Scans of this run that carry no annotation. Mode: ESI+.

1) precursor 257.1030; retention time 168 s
MZ = 89.061; rel = 93
MZ = 116.961; rel = 130
MZ = 138.031; rel = 108
MZ = 147.038; rel = 410
MZ = 160.050; rel = 100
MZ = 182.058; rel = 244
MZ = 204.071; rel = 366
MZ = 205.014; rel = 186
MZ = 206.019; rel = 84
MZ = 257.104; rel = 999

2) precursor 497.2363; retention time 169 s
MZ = 437.234; rel = 86
MZ = 495.241; rel = 999
MZ = 497.236; rel = 255

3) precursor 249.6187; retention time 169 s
MZ = 161.064; rel = 204
MZ = 163.027; rel = 191
MZ = 181.039; rel = 175
MZ = 183.077; rel = 413
MZ = 189.043; rel = 285
MZ = 205.089; rel = 312
MZ = 207.053; rel = 542
MZ = 225.065; rel = 217
MZ = 227.103; rel = 999
MZ = 233.070; rel = 332

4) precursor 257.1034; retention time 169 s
MZ = 139.051; rel = 233
MZ = 147.037; rel = 654
MZ = 160.049; rel = 501
MZ = 161.066; rel = 376
MZ = 205.016; rel = 411
MZ = 205.090; rel = 585
MZ = 207.052; rel = 320
MZ = 227.103; rel = 331
MZ = 239.159; rel = 257
MZ = 257.107; rel = 999

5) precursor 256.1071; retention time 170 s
MZ = 118.899; rel = 114
MZ = 139.050; rel = 150
MZ = 148.060; rel = 167
MZ = 152.060; rel = 157
MZ = 160.045; rel = 238
MZ = 161.062; rel = 217
MZ = 168.055; rel = 141
MZ = 205.085; rel = 188
MZ = 239.152; rel = 157
MZ = 256.108; rel = 999

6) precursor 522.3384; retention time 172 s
MZ = 89.059; rel = 423
MZ = 133.086; rel = 463
MZ = 177.112; rel = 211
MZ = 221.138; rel = 74
MZ = 271.130; rel = 38
MZ = 503.306; rel = 999
MZ = 504.309; rel = 210
MZ = 505.312; rel = 49
MZ = 520.333; rel = 884
MZ = 522.338; rel = 49

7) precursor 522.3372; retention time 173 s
MZ = 89.059; rel = 430
MZ = 133.086; rel = 459
MZ = 177.112; rel = 227
MZ = 221.138; rel = 80
MZ = 271.130; rel = 73
MZ = 503.306; rel = 999
MZ = 504.309; rel = 211
MZ = 505.311; rel = 49
MZ = 520.333; rel = 898
MZ = 522.338; rel = 52

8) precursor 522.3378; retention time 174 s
MZ = 89.059; rel = 388
MZ = 133.085; rel = 433
MZ = 177.112; rel = 202
MZ = 221.139; rel = 76
MZ = 265.164; rel = 35
MZ = 503.306; rel = 999
MZ = 504.310; rel = 216
MZ = 505.310; rel = 55
MZ = 520.333; rel = 886
MZ = 522.339; rel = 44

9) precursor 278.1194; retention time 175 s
MZ = 86.095; rel = 76
MZ = 147.038; rel = 229
MZ = 160.048; rel = 154
MZ = 168.058; rel = 108
MZ = 177.015; rel = 53
MZ = 177.057; rel = 182
MZ = 183.075; rel = 112
MZ = 189.050; rel = 84
MZ = 251.079; rel = 99
MZ = 278.121; rel = 999

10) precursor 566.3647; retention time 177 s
MZ = 89.059; rel = 230
MZ = 133.085; rel = 260
MZ = 177.111; rel = 137
MZ = 221.137; rel = 40
MZ = 265.164; rel = 26
MZ = 547.333; rel = 637
MZ = 548.335; rel = 171
MZ = 549.338; rel = 39
MZ = 564.359; rel = 999
MZ = 566.364; rel = 66

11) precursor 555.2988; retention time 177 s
MZ = 205.077; rel = 36
MZ = 416.224; rel = 31
MZ = 435.211; rel = 33
MZ = 437.232; rel = 34
MZ = 445.675; rel = 32
MZ = 495.242; rel = 92
MZ = 507.079; rel = 31
MZ = 553.144; rel = 45
MZ = 553.244; rel = 532
MZ = 555.298; rel = 999

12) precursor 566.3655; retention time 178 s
MZ = 89.059; rel = 380
MZ = 133.085; rel = 343
MZ = 177.112; rel = 143
MZ = 221.138; rel = 46
MZ = 293.144; rel = 36
MZ = 547.333; rel = 639
MZ = 548.337; rel = 166
MZ = 549.338; rel = 41
MZ = 564.359; rel = 999
MZ = 566.365; rel = 53

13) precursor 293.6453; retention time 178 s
MZ = 161.064; rel = 234
MZ = 163.027; rel = 374
MZ = 174.073; rel = 208
MZ = 189.042; rel = 300
MZ = 207.054; rel = 532
MZ = 233.070; rel = 451
MZ = 249.118; rel = 282
MZ = 251.080; rel = 576
MZ = 271.131; rel = 999
MZ = 277.096; rel = 432

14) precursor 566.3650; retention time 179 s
MZ = 89.059; rel = 233
MZ = 133.086; rel = 253
MZ = 177.112; rel = 125
MZ = 221.138; rel = 45
MZ = 265.165; rel = 32
MZ = 547.333; rel = 653
MZ = 548.336; rel = 163
MZ = 549.336; rel = 37
MZ = 564.359; rel = 999
MZ = 566.366; rel = 62

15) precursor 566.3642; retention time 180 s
MZ = 87.043; rel = 26
MZ = 89.059; rel = 292
MZ = 133.086; rel = 346
MZ = 177.112; rel = 140
MZ = 221.138; rel = 38
MZ = 547.333; rel = 632
MZ = 548.335; rel = 153
MZ = 549.338; rel = 37
MZ = 564.359; rel = 999
MZ = 566.365; rel = 54

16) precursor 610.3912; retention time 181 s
MZ = 89.059; rel = 175
MZ = 133.086; rel = 203
MZ = 177.112; rel = 95
MZ = 221.138; rel = 35
MZ = 265.164; rel = 19
MZ = 591.360; rel = 449
MZ = 592.362; rel = 121
MZ = 593.364; rel = 24
MZ = 608.386; rel = 999
MZ = 610.392; rel = 72

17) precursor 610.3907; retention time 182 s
MZ = 87.044; rel = 33
MZ = 89.059; rel = 274
MZ = 133.086; rel = 274
MZ = 177.112; rel = 137
MZ = 221.138; rel = 35
MZ = 591.359; rel = 452
MZ = 592.362; rel = 130
MZ = 593.364; rel = 30
MZ = 608.386; rel = 999
MZ = 610.391; rel = 62

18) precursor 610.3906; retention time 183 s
MZ = 87.043; rel = 25
MZ = 89.059; rel = 239
MZ = 133.085; rel = 270
MZ = 177.112; rel = 104
MZ = 221.138; rel = 31
MZ = 591.359; rel = 454
MZ = 592.363; rel = 115
MZ = 593.362; rel = 25
MZ = 608.385; rel = 999
MZ = 610.392; rel = 63

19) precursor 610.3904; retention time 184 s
MZ = 89.059; rel = 260
MZ = 133.085; rel = 290
MZ = 134.088; rel = 27
MZ = 177.112; rel = 104
MZ = 221.137; rel = 26
MZ = 591.359; rel = 431
MZ = 592.363; rel = 113
MZ = 593.366; rel = 33
MZ = 608.385; rel = 999
MZ = 610.391; rel = 62

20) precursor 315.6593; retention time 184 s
MZ = 89.063; rel = 284
MZ = 133.083; rel = 304
MZ = 177.113; rel = 284
MZ = 183.076; rel = 321
MZ = 188.105; rel = 287
MZ = 196.087; rel = 267
MZ = 233.064; rel = 267
MZ = 251.078; rel = 290
MZ = 293.142; rel = 908
MZ = 315.657; rel = 999

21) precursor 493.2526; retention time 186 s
MZ = 89.060; rel = 999
MZ = 133.085; rel = 632
MZ = 275.133; rel = 165
MZ = 308.141; rel = 257
MZ = 330.157; rel = 158
MZ = 337.163; rel = 198
MZ = 482.264; rel = 493
MZ = 482.770; rel = 178
MZ = 491.233; rel = 183
MZ = 493.253; rel = 527

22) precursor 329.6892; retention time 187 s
MZ = 89.059; rel = 999
MZ = 90.063; rel = 70
MZ = 133.086; rel = 685
MZ = 144.076; rel = 701
MZ = 166.091; rel = 618
MZ = 177.112; rel = 316
MZ = 188.103; rel = 284
MZ = 210.117; rel = 107
MZ = 221.140; rel = 72
MZ = 283.180; rel = 92

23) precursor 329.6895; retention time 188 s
MZ = 89.059; rel = 999
MZ = 133.085; rel = 396
MZ = 144.077; rel = 524
MZ = 166.090; rel = 315
MZ = 175.094; rel = 64
MZ = 177.112; rel = 262
MZ = 188.103; rel = 168
MZ = 210.114; rel = 83
MZ = 232.130; rel = 61
MZ = 283.173; rel = 82

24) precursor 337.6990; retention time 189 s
MZ = 89.059; rel = 999
MZ = 133.085; rel = 769
MZ = 144.077; rel = 412
MZ = 166.091; rel = 284
MZ = 173.078; rel = 446
MZ = 188.103; rel = 739
MZ = 207.051; rel = 354
MZ = 251.081; rel = 345
MZ = 315.153; rel = 489
MZ = 329.187; rel = 495

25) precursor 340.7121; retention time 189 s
MZ = 80.054; rel = 193
MZ = 89.059; rel = 999
MZ = 102.067; rel = 252
MZ = 124.080; rel = 204
MZ = 133.086; rel = 976
MZ = 146.092; rel = 69
MZ = 155.099; rel = 251
MZ = 177.111; rel = 326
MZ = 199.124; rel = 70
MZ = 221.137; rel = 70

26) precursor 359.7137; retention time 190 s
MZ = 89.059; rel = 999
MZ = 133.085; rel = 538
MZ = 144.078; rel = 368
MZ = 166.090; rel = 444
MZ = 177.113; rel = 297
MZ = 188.103; rel = 376
MZ = 210.118; rel = 237
MZ = 232.128; rel = 224
MZ = 251.080; rel = 196
MZ = 351.198; rel = 356

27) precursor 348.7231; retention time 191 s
MZ = 80.054; rel = 114
MZ = 87.043; rel = 94
MZ = 89.059; rel = 999
MZ = 124.081; rel = 143
MZ = 133.086; rel = 788
MZ = 155.098; rel = 158
MZ = 166.090; rel = 109
MZ = 177.112; rel = 425
MZ = 199.127; rel = 138
MZ = 221.139; rel = 177

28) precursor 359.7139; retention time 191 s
MZ = 89.059; rel = 999
MZ = 133.085; rel = 567
MZ = 144.077; rel = 614
MZ = 166.090; rel = 631
MZ = 177.111; rel = 287
MZ = 188.104; rel = 529
MZ = 210.115; rel = 265
MZ = 232.127; rel = 158
MZ = 254.141; rel = 163
MZ = 351.204; rel = 437

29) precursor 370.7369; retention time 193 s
MZ = 89.059; rel = 999
MZ = 102.066; rel = 162
MZ = 124.080; rel = 185
MZ = 133.085; rel = 892
MZ = 144.077; rel = 184
MZ = 155.100; rel = 160
MZ = 177.112; rel = 610
MZ = 188.104; rel = 136
MZ = 199.125; rel = 176
MZ = 221.138; rel = 272

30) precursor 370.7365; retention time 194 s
MZ = 89.059; rel = 993
MZ = 124.081; rel = 154
MZ = 133.086; rel = 999
MZ = 144.077; rel = 168
MZ = 155.099; rel = 227
MZ = 166.090; rel = 185
MZ = 177.112; rel = 525
MZ = 199.125; rel = 225
MZ = 221.138; rel = 296
MZ = 362.224; rel = 166

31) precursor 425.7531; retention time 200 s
MZ = 89.059; rel = 950
MZ = 133.085; rel = 999
MZ = 144.077; rel = 314
MZ = 166.091; rel = 480
MZ = 177.112; rel = 503
MZ = 188.103; rel = 546
MZ = 210.117; rel = 340
MZ = 232.130; rel = 224
MZ = 417.241; rel = 665
MZ = 417.740; rel = 286

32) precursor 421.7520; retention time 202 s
MZ = 89.058; rel = 660
MZ = 103.039; rel = 414
MZ = 133.086; rel = 999
MZ = 155.096; rel = 142
MZ = 166.089; rel = 314
MZ = 177.112; rel = 692
MZ = 184.104; rel = 114
MZ = 221.137; rel = 332
MZ = 250.143; rel = 184
MZ = 406.749; rel = 140

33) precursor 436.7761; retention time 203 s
MZ = 89.059; rel = 999
MZ = 133.086; rel = 866
MZ = 144.077; rel = 160
MZ = 166.091; rel = 194
MZ = 177.112; rel = 579
MZ = 188.103; rel = 175
MZ = 199.127; rel = 163
MZ = 221.139; rel = 303
MZ = 428.259; rel = 147
MZ = 435.221; rel = 302

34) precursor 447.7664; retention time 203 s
MZ = 89.060; rel = 999
MZ = 133.085; rel = 875
MZ = 144.077; rel = 380
MZ = 166.089; rel = 479
MZ = 177.113; rel = 535
MZ = 188.103; rel = 673
MZ = 210.116; rel = 383
MZ = 232.130; rel = 333
MZ = 439.253; rel = 565
MZ = 439.755; rel = 349

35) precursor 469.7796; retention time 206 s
MZ = 89.059; rel = 797
MZ = 133.086; rel = 999
MZ = 144.077; rel = 183
MZ = 166.090; rel = 288
MZ = 177.112; rel = 475
MZ = 188.102; rel = 475
MZ = 210.114; rel = 378
MZ = 254.142; rel = 238
MZ = 461.267; rel = 703
MZ = 461.771; rel = 233

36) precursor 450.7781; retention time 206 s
MZ = 87.042; rel = 78
MZ = 89.059; rel = 942
MZ = 102.067; rel = 140
MZ = 124.081; rel = 247
MZ = 133.085; rel = 999
MZ = 146.095; rel = 115
MZ = 155.099; rel = 303
MZ = 177.113; rel = 658
MZ = 199.125; rel = 177
MZ = 221.136; rel = 159

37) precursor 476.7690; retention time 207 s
MZ = 89.059; rel = 999
MZ = 103.040; rel = 342
MZ = 133.085; rel = 933
MZ = 177.112; rel = 911
MZ = 188.104; rel = 443
MZ = 199.125; rel = 342
MZ = 217.109; rel = 289
MZ = 305.159; rel = 311
MZ = 468.256; rel = 654
MZ = 468.751; rel = 562

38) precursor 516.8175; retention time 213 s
MZ = 89.060; rel = 781
MZ = 124.080; rel = 180
MZ = 133.085; rel = 999
MZ = 134.089; rel = 124
MZ = 146.093; rel = 130
MZ = 155.099; rel = 300
MZ = 177.113; rel = 576
MZ = 199.126; rel = 263
MZ = 221.139; rel = 365
MZ = 243.151; rel = 151

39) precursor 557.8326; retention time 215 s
MZ = 89.059; rel = 756
MZ = 133.085; rel = 999
MZ = 177.113; rel = 527
MZ = 210.118; rel = 252
MZ = 254.142; rel = 252
MZ = 546.842; rel = 260
MZ = 549.320; rel = 871
MZ = 549.824; rel = 387
MZ = 555.355; rel = 234
MZ = 557.832; rel = 999

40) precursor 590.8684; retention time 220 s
MZ = 87.043; rel = 163
MZ = 89.059; rel = 999
MZ = 133.086; rel = 988
MZ = 166.087; rel = 145
MZ = 177.112; rel = 705
MZ = 188.101; rel = 151
MZ = 210.117; rel = 180
MZ = 221.140; rel = 422
MZ = 243.160; rel = 155
MZ = 589.318; rel = 316

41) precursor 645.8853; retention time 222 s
MZ = 89.060; rel = 395
MZ = 133.084; rel = 547
MZ = 177.111; rel = 159
MZ = 634.901; rel = 251
MZ = 635.393; rel = 171
MZ = 637.377; rel = 268
MZ = 637.876; rel = 208
MZ = 643.411; rel = 237
MZ = 643.912; rel = 240
MZ = 645.885; rel = 999

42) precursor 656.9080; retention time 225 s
MZ = 87.046; rel = 146
MZ = 89.059; rel = 999
MZ = 133.084; rel = 797
MZ = 177.112; rel = 484
MZ = 188.102; rel = 188
MZ = 199.125; rel = 149
MZ = 221.139; rel = 207
MZ = 232.131; rel = 197
MZ = 655.364; rel = 162
MZ = 656.902; rel = 188

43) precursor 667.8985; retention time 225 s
MZ = 89.060; rel = 583
MZ = 133.086; rel = 575
MZ = 177.114; rel = 286
MZ = 254.146; rel = 110
MZ = 656.905; rel = 211
MZ = 657.418; rel = 112
MZ = 659.379; rel = 223
MZ = 665.420; rel = 450
MZ = 665.936; rel = 281
MZ = 667.896; rel = 999

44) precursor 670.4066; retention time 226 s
MZ = 89.059; rel = 677
MZ = 117.090; rel = 161
MZ = 133.085; rel = 999
MZ = 177.112; rel = 821
MZ = 199.126; rel = 262
MZ = 221.139; rel = 353
MZ = 243.151; rel = 197
MZ = 667.900; rel = 572
MZ = 668.401; rel = 328
MZ = 668.897; rel = 191

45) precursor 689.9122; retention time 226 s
MZ = 89.059; rel = 341
MZ = 133.086; rel = 517
MZ = 144.077; rel = 148
MZ = 177.112; rel = 235
MZ = 678.921; rel = 239
MZ = 679.435; rel = 130
MZ = 681.393; rel = 202
MZ = 687.433; rel = 412
MZ = 687.935; rel = 323
MZ = 689.913; rel = 999

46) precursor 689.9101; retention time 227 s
MZ = 89.059; rel = 999
MZ = 133.085; rel = 955
MZ = 177.112; rel = 608
MZ = 221.135; rel = 416
MZ = 678.919; rel = 376
MZ = 679.433; rel = 209
MZ = 681.397; rel = 357
MZ = 687.431; rel = 792
MZ = 687.937; rel = 494
MZ = 689.911; rel = 997

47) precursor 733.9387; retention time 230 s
MZ = 89.059; rel = 471
MZ = 133.084; rel = 508
MZ = 177.113; rel = 432
MZ = 221.137; rel = 402
MZ = 725.432; rel = 163
MZ = 725.924; rel = 169
MZ = 726.437; rel = 183
MZ = 731.465; rel = 516
MZ = 731.977; rel = 161
MZ = 733.941; rel = 999

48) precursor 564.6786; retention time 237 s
MZ = 80.052; rel = 222
MZ = 89.060; rel = 668
MZ = 102.067; rel = 223
MZ = 124.080; rel = 236
MZ = 133.085; rel = 999
MZ = 155.100; rel = 262
MZ = 177.110; rel = 841
MZ = 199.123; rel = 206
MZ = 243.149; rel = 168
MZ = 265.163; rel = 240

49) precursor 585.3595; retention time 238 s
MZ = 89.058; rel = 701
MZ = 133.085; rel = 999
MZ = 144.078; rel = 234
MZ = 177.112; rel = 313
MZ = 199.125; rel = 317
MZ = 210.118; rel = 261
MZ = 215.128; rel = 428
MZ = 221.139; rel = 370
MZ = 243.150; rel = 198
MZ = 567.340; rel = 205

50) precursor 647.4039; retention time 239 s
MZ = 89.060; rel = 163
MZ = 133.087; rel = 115
MZ = 177.112; rel = 57
MZ = 215.127; rel = 999
MZ = 216.131; rel = 84
MZ = 259.155; rel = 121
MZ = 303.177; rel = 98
MZ = 611.358; rel = 97
MZ = 629.372; rel = 139
MZ = 647.408; rel = 286

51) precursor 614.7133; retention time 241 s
MZ = 89.061; rel = 821
MZ = 133.085; rel = 999
MZ = 155.102; rel = 208
MZ = 166.089; rel = 219
MZ = 177.110; rel = 359
MZ = 188.105; rel = 293
MZ = 199.128; rel = 216
MZ = 219.119; rel = 199
MZ = 221.137; rel = 314
MZ = 232.127; rel = 377

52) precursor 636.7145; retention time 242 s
MZ = 89.059; rel = 758
MZ = 124.080; rel = 320
MZ = 133.086; rel = 999
MZ = 155.097; rel = 230
MZ = 177.111; rel = 614
MZ = 199.122; rel = 262
MZ = 219.130; rel = 163
MZ = 221.138; rel = 363
MZ = 254.141; rel = 161
MZ = 265.169; rel = 127

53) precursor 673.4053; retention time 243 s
MZ = 89.058; rel = 401
MZ = 133.086; rel = 538
MZ = 144.077; rel = 308
MZ = 166.092; rel = 177
MZ = 188.099; rel = 124
MZ = 197.116; rel = 119
MZ = 215.128; rel = 999
MZ = 221.147; rel = 182
MZ = 259.159; rel = 177
MZ = 655.387; rel = 124

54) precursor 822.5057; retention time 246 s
MZ = 89.059; rel = 138
MZ = 134.087; rel = 72
MZ = 151.117; rel = 80
MZ = 215.127; rel = 999
MZ = 216.139; rel = 59
MZ = 241.144; rel = 98
MZ = 259.154; rel = 188
MZ = 347.210; rel = 121
MZ = 722.878; rel = 68
MZ = 822.511; rel = 856

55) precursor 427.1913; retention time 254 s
MZ = 79.056; rel = 111
MZ = 165.125; rel = 205
MZ = 203.072; rel = 101
MZ = 223.137; rel = 111
MZ = 287.163; rel = 120
MZ = 367.087; rel = 111
MZ = 367.172; rel = 180
MZ = 408.274; rel = 126
MZ = 425.183; rel = 221
MZ = 427.190; rel = 999

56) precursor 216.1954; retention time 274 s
MZ = 155.113; rel = 162
MZ = 156.175; rel = 162
MZ = 174.188; rel = 884
MZ = 175.184; rel = 64
MZ = 192.058; rel = 108
MZ = 198.184; rel = 130
MZ = 206.104; rel = 108
MZ = 214.136; rel = 67
MZ = 216.197; rel = 999

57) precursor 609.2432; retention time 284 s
MZ = 124.078; rel = 760
MZ = 133.084; rel = 999
MZ = 143.083; rel = 557
MZ = 356.267; rel = 513
MZ = 549.238; rel = 548
MZ = 550.230; rel = 751
MZ = 606.328; rel = 433
MZ = 606.371; rel = 902
MZ = 607.277; rel = 460
MZ = 607.386; rel = 557

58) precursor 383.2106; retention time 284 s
MZ = 179.142; rel = 45
MZ = 261.143; rel = 64
MZ = 284.191; rel = 36
MZ = 321.169; rel = 171
MZ = 322.167; rel = 59
MZ = 323.147; rel = 62
MZ = 339.124; rel = 47
MZ = 365.322; rel = 38
MZ = 381.187; rel = 999
MZ = 381.240; rel = 63

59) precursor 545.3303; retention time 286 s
MZ = 89.065; rel = 196
MZ = 117.092; rel = 315
MZ = 177.115; rel = 159
MZ = 274.225; rel = 135
MZ = 276.171; rel = 149
MZ = 381.171; rel = 152
MZ = 542.265; rel = 166
MZ = 543.273; rel = 169
MZ = 543.316; rel = 264
MZ = 545.337; rel = 999

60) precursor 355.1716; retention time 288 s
MZ = 84.079; rel = 79
MZ = 119.084; rel = 85
MZ = 213.165; rel = 82
MZ = 236.087; rel = 82
MZ = 261.184; rel = 91
MZ = 275.004; rel = 106
MZ = 301.180; rel = 88
MZ = 310.112; rel = 94
MZ = 339.252; rel = 88
MZ = 355.175; rel = 999

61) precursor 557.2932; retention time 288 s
MZ = 89.058; rel = 155
MZ = 115.071; rel = 101
MZ = 117.092; rel = 106
MZ = 227.108; rel = 117
MZ = 249.199; rel = 103
MZ = 357.277; rel = 103
MZ = 517.300; rel = 112
MZ = 555.252; rel = 171
MZ = 555.286; rel = 117
MZ = 557.294; rel = 999

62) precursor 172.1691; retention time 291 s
MZ = 127.107; rel = 60
MZ = 150.015; rel = 65
MZ = 172.171; rel = 999

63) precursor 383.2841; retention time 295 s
MZ = 133.084; rel = 13
MZ = 171.138; rel = 999
MZ = 172.142; rel = 116
MZ = 173.144; rel = 13
MZ = 365.253; rel = 104
MZ = 366.259; rel = 27

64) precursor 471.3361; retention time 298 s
MZ = 89.060; rel = 24
MZ = 133.085; rel = 31
MZ = 171.138; rel = 999
MZ = 172.141; rel = 106
MZ = 177.113; rel = 16
MZ = 453.305; rel = 157
MZ = 454.309; rel = 47
MZ = 471.332; rel = 38

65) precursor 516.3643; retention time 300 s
MZ = 89.059; rel = 39
MZ = 133.085; rel = 47
MZ = 171.138; rel = 999
MZ = 172.141; rel = 103
MZ = 177.112; rel = 30
MZ = 303.215; rel = 14
MZ = 497.332; rel = 185
MZ = 498.336; rel = 46
MZ = 514.359; rel = 235
MZ = 516.366; rel = 12

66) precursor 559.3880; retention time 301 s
MZ = 89.059; rel = 47
MZ = 133.086; rel = 56
MZ = 171.138; rel = 999
MZ = 172.141; rel = 98
MZ = 177.112; rel = 29
MZ = 303.216; rel = 14
MZ = 541.358; rel = 256
MZ = 542.361; rel = 65
MZ = 543.363; rel = 14
MZ = 559.388; rel = 157

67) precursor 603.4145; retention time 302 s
MZ = 89.059; rel = 58
MZ = 133.085; rel = 61
MZ = 171.138; rel = 999
MZ = 172.141; rel = 106
MZ = 177.112; rel = 32
MZ = 221.138; rel = 16
MZ = 303.216; rel = 20
MZ = 585.385; rel = 234
MZ = 586.389; rel = 81
MZ = 603.415; rel = 247

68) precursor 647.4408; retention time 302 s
MZ = 89.059; rel = 75
MZ = 133.085; rel = 69
MZ = 171.138; rel = 999
MZ = 172.141; rel = 112
MZ = 177.111; rel = 24
MZ = 215.164; rel = 14
MZ = 507.275; rel = 17
MZ = 629.412; rel = 106
MZ = 630.418; rel = 35
MZ = 647.441; rel = 166

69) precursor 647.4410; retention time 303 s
MZ = 89.060; rel = 63
MZ = 133.086; rel = 74
MZ = 171.138; rel = 999
MZ = 172.141; rel = 106
MZ = 177.111; rel = 32
MZ = 303.217; rel = 13
MZ = 507.280; rel = 17
MZ = 629.411; rel = 186
MZ = 630.414; rel = 58
MZ = 647.440; rel = 286

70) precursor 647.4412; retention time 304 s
MZ = 89.060; rel = 73
MZ = 133.085; rel = 76
MZ = 171.138; rel = 999
MZ = 172.141; rel = 110
MZ = 177.111; rel = 37
MZ = 303.217; rel = 27
MZ = 507.279; rel = 18
MZ = 629.412; rel = 124
MZ = 630.418; rel = 40
MZ = 647.440; rel = 201

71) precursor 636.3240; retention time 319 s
MZ = 143.083; rel = 237
MZ = 157.102; rel = 407
MZ = 199.147; rel = 999
MZ = 257.191; rel = 198
MZ = 259.172; rel = 481
MZ = 319.185; rel = 221
MZ = 557.297; rel = 295
MZ = 559.278; rel = 704
MZ = 579.269; rel = 297
MZ = 633.383; rel = 223

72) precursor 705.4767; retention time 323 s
MZ = 173.133; rel = 81
MZ = 181.102; rel = 60
MZ = 185.155; rel = 69
MZ = 195.124; rel = 56
MZ = 282.196; rel = 52
MZ = 357.281; rel = 999
MZ = 358.283; rel = 212
MZ = 372.182; rel = 50
MZ = 597.063; rel = 56
MZ = 703.397; rel = 49

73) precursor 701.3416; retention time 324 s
MZ = 145.100; rel = 76
MZ = 195.134; rel = 107
MZ = 215.179; rel = 100
MZ = 225.164; rel = 79
MZ = 281.193; rel = 181
MZ = 339.270; rel = 96
MZ = 341.212; rel = 125
MZ = 357.279; rel = 999
MZ = 371.163; rel = 126
MZ = 401.233; rel = 82

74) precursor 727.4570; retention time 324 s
MZ = 323.259; rel = 38
MZ = 357.278; rel = 71
MZ = 358.283; rel = 76
MZ = 411.336; rel = 41
MZ = 415.282; rel = 999
MZ = 416.287; rel = 272
MZ = 433.290; rel = 209
MZ = 434.291; rel = 39
MZ = 724.320; rel = 49
MZ = 725.325; rel = 64

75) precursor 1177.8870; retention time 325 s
MZ = 215.179; rel = 23
MZ = 339.269; rel = 67
MZ = 357.279; rel = 999
MZ = 358.282; rel = 238
MZ = 359.284; rel = 23
MZ = 375.288; rel = 134
MZ = 376.292; rel = 42
MZ = 785.593; rel = 361
MZ = 786.594; rel = 195
MZ = 787.598; rel = 56

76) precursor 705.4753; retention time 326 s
MZ = 225.163; rel = 55
MZ = 337.252; rel = 73
MZ = 339.270; rel = 74
MZ = 355.264; rel = 189
MZ = 356.267; rel = 63
MZ = 357.279; rel = 999
MZ = 358.284; rel = 298
MZ = 373.275; rel = 182
MZ = 374.276; rel = 69
MZ = 375.290; rel = 65

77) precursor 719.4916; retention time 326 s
MZ = 215.180; rel = 51
MZ = 337.250; rel = 105
MZ = 339.266; rel = 56
MZ = 355.263; rel = 207
MZ = 356.266; rel = 102
MZ = 357.279; rel = 999
MZ = 358.281; rel = 223
MZ = 373.273; rel = 231
MZ = 374.274; rel = 48
MZ = 375.292; rel = 84

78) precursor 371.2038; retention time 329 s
MZ = 133.100; rel = 21
MZ = 175.147; rel = 20
MZ = 177.126; rel = 21
MZ = 199.148; rel = 18
MZ = 327.226; rel = 18
MZ = 328.193; rel = 30
MZ = 337.252; rel = 41
MZ = 346.216; rel = 18
MZ = 355.264; rel = 93
MZ = 371.203; rel = 999

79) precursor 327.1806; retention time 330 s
MZ = 81.065; rel = 55
MZ = 91.052; rel = 145
MZ = 95.082; rel = 101
MZ = 125.096; rel = 55
MZ = 147.125; rel = 68
MZ = 149.132; rel = 101
MZ = 171.956; rel = 55
MZ = 195.046; rel = 57
MZ = 279.161; rel = 60
MZ = 327.176; rel = 999

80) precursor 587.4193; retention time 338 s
MZ = 89.059; rel = 43
MZ = 133.086; rel = 44
MZ = 177.111; rel = 21
MZ = 199.169; rel = 999
MZ = 200.172; rel = 120
MZ = 331.249; rel = 15
MZ = 569.390; rel = 206
MZ = 570.393; rel = 61
MZ = 571.398; rel = 12
MZ = 587.419; rel = 167

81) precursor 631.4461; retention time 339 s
MZ = 89.059; rel = 42
MZ = 133.086; rel = 52
MZ = 177.112; rel = 30
MZ = 199.169; rel = 999
MZ = 200.172; rel = 113
MZ = 201.174; rel = 14
MZ = 463.251; rel = 14
MZ = 613.416; rel = 138
MZ = 614.421; rel = 43
MZ = 631.446; rel = 175

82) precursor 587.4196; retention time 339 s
MZ = 89.059; rel = 46
MZ = 133.086; rel = 58
MZ = 177.112; rel = 25
MZ = 199.169; rel = 999
MZ = 200.172; rel = 128
MZ = 201.176; rel = 16
MZ = 331.246; rel = 15
MZ = 569.389; rel = 221
MZ = 570.393; rel = 76
MZ = 587.419; rel = 199

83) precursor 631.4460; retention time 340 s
MZ = 89.060; rel = 42
MZ = 133.085; rel = 56
MZ = 177.113; rel = 14
MZ = 199.169; rel = 999
MZ = 200.172; rel = 135
MZ = 201.175; rel = 11
MZ = 243.194; rel = 12
MZ = 613.418; rel = 136
MZ = 614.418; rel = 38
MZ = 631.445; rel = 165

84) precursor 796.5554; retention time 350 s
MZ = 144.077; rel = 43
MZ = 227.202; rel = 42
MZ = 243.151; rel = 47
MZ = 747.446; rel = 45
MZ = 763.511; rel = 45
MZ = 792.586; rel = 49
MZ = 793.456; rel = 79
MZ = 793.990; rel = 43
MZ = 794.426; rel = 69
MZ = 796.548; rel = 999

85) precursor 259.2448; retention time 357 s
MZ = 86.056; rel = 21
MZ = 158.936; rel = 21
MZ = 180.846; rel = 29
MZ = 197.081; rel = 31
MZ = 212.242; rel = 87
MZ = 230.247; rel = 999
MZ = 231.255; rel = 121
MZ = 240.231; rel = 390
MZ = 241.235; rel = 135
MZ = 259.246; rel = 225

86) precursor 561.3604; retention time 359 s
MZ = 89.056; rel = 98
MZ = 102.070; rel = 64
MZ = 133.087; rel = 123
MZ = 277.221; rel = 54
MZ = 443.249; rel = 59
MZ = 512.325; rel = 54
MZ = 512.815; rel = 54
MZ = 559.372; rel = 80
MZ = 559.680; rel = 54
MZ = 561.359; rel = 999

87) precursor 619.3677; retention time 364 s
MZ = 247.933; rel = 96
MZ = 331.953; rel = 104
MZ = 351.955; rel = 110
MZ = 393.972; rel = 136
MZ = 413.981; rel = 85
MZ = 475.997; rel = 108
MZ = 540.008; rel = 229
MZ = 558.014; rel = 109
MZ = 617.385; rel = 74
MZ = 619.365; rel = 999

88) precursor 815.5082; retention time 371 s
MZ = 89.059; rel = 417
MZ = 133.085; rel = 578
MZ = 177.111; rel = 299
MZ = 227.201; rel = 197
MZ = 247.204; rel = 204
MZ = 265.163; rel = 133
MZ = 291.232; rel = 192
MZ = 811.540; rel = 178
MZ = 813.014; rel = 930
MZ = 813.512; rel = 999

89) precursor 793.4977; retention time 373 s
MZ = 89.059; rel = 188
MZ = 133.086; rel = 243
MZ = 177.113; rel = 119
MZ = 227.201; rel = 999
MZ = 228.204; rel = 176
MZ = 773.527; rel = 60
MZ = 790.554; rel = 465
MZ = 790.999; rel = 322
MZ = 791.505; rel = 289
MZ = 791.555; rel = 204

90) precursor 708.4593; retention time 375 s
MZ = 89.060; rel = 14
MZ = 133.086; rel = 20
MZ = 177.113; rel = 18
MZ = 507.278; rel = 31
MZ = 705.424; rel = 13
MZ = 705.927; rel = 13
MZ = 708.459; rel = 999

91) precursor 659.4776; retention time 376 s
MZ = 89.059; rel = 59
MZ = 133.085; rel = 62
MZ = 177.112; rel = 27
MZ = 227.201; rel = 999
MZ = 228.204; rel = 148
MZ = 229.206; rel = 13
MZ = 463.253; rel = 21
MZ = 641.447; rel = 112
MZ = 642.451; rel = 42
MZ = 659.478; rel = 184

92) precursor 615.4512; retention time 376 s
MZ = 89.059; rel = 48
MZ = 133.085; rel = 65
MZ = 177.112; rel = 27
MZ = 227.201; rel = 999
MZ = 228.203; rel = 155
MZ = 229.206; rel = 15
MZ = 419.224; rel = 19
MZ = 597.421; rel = 123
MZ = 598.424; rel = 40
MZ = 615.451; rel = 135

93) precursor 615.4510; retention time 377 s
MZ = 89.060; rel = 39
MZ = 133.086; rel = 61
MZ = 177.112; rel = 28
MZ = 221.139; rel = 15
MZ = 227.201; rel = 999
MZ = 228.204; rel = 166
MZ = 419.225; rel = 17
MZ = 597.422; rel = 185
MZ = 598.424; rel = 58
MZ = 615.452; rel = 206

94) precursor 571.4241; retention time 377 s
MZ = 89.059; rel = 44
MZ = 133.086; rel = 43
MZ = 177.112; rel = 20
MZ = 227.201; rel = 999
MZ = 228.204; rel = 153
MZ = 229.206; rel = 17
MZ = 375.197; rel = 11
MZ = 553.395; rel = 168
MZ = 554.398; rel = 51
MZ = 571.423; rel = 102

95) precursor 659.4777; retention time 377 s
MZ = 89.059; rel = 52
MZ = 133.086; rel = 70
MZ = 177.112; rel = 27
MZ = 227.201; rel = 999
MZ = 228.204; rel = 169
MZ = 463.250; rel = 17
MZ = 597.421; rel = 26
MZ = 641.449; rel = 89
MZ = 642.451; rel = 38
MZ = 659.478; rel = 158

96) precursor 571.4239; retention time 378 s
MZ = 89.059; rel = 37
MZ = 133.085; rel = 41
MZ = 177.112; rel = 21
MZ = 227.201; rel = 999
MZ = 228.204; rel = 155
MZ = 229.208; rel = 17
MZ = 375.198; rel = 11
MZ = 553.396; rel = 150
MZ = 554.399; rel = 50
MZ = 571.425; rel = 99

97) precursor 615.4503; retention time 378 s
MZ = 89.059; rel = 46
MZ = 133.086; rel = 55
MZ = 177.112; rel = 26
MZ = 227.201; rel = 999
MZ = 228.204; rel = 165
MZ = 229.206; rel = 16
MZ = 553.394; rel = 23
MZ = 597.421; rel = 119
MZ = 598.425; rel = 41
MZ = 615.453; rel = 139

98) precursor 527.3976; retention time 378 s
MZ = 89.060; rel = 29
MZ = 133.086; rel = 29
MZ = 177.111; rel = 20
MZ = 227.201; rel = 999
MZ = 228.204; rel = 154
MZ = 229.206; rel = 18
MZ = 509.369; rel = 140
MZ = 510.375; rel = 43
MZ = 527.397; rel = 41

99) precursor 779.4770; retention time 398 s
MZ = 105.072; rel = 25
MZ = 133.086; rel = 37
MZ = 227.200; rel = 62
MZ = 228.202; rel = 26
MZ = 325.274; rel = 51
MZ = 775.479; rel = 29
MZ = 775.532; rel = 45
MZ = 776.509; rel = 43
MZ = 777.501; rel = 93
MZ = 779.479; rel = 999

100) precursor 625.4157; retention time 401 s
MZ = 133.085; rel = 38
MZ = 177.110; rel = 45
MZ = 227.200; rel = 477
MZ = 228.203; rel = 71
MZ = 289.944; rel = 40
MZ = 290.930; rel = 31
MZ = 477.987; rel = 37
MZ = 540.004; rel = 79
MZ = 622.030; rel = 999
MZ = 623.032; rel = 285

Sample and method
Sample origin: Homo sapiens
Instrument: maXis
Study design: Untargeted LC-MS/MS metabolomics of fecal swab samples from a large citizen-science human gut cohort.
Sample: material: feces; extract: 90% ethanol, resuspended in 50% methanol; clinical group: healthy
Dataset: AmericanGut3K dataset
